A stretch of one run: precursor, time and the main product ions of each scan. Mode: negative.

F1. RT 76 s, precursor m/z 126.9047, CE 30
126.9048	100

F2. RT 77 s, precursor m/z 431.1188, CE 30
137.0246	100

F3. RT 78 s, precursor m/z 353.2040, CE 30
191.0558	100
135.0447	80
179.0347	35
134.0369	9
111.0448	4
127.0395	4
161.0242	4
191.1301	3
173.0458	3

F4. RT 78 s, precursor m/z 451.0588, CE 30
179.0335	100

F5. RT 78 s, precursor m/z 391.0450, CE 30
216.9908	100

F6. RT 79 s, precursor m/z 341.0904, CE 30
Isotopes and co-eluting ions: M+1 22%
161.0240	100
135.0444	30
107.0523	27
179.0357	25

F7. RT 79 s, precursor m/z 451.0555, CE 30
191.0535	100
179.0374	40

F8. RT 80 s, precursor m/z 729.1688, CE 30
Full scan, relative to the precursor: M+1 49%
375.0699	100

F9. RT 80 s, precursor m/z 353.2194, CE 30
191.0560	100
135.0448	78
179.0349	33
134.0370	9
161.0235	5
173.0450	3
127.0398	3
135.1183	2
191.1364	2
111.0446	2

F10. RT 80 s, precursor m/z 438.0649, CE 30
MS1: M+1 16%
179.0347	100
201.0141	92
375.0694	89

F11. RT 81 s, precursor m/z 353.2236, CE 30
191.0558	100
135.0447	88
179.0348	39
134.0368	9
173.0456	4
161.0238	4
191.1342	3
111.0446	3
107.0502	3
191.1479	2

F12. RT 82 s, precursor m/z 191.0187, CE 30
109.0294	100

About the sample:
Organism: Ipomoea batatas
Acquired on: Shimadzu LCMS-9030
Sample: strain: Blesbok; extract: 80% methanol; method: reversed-phase C18, negative mode, Shimadzu LCMS-9030 qTOF; material: leaves; number: 4; chromatography: Reversed phase; Shim pack Velox C18 (100 x 2.1 mm, 2.7 um)
Project: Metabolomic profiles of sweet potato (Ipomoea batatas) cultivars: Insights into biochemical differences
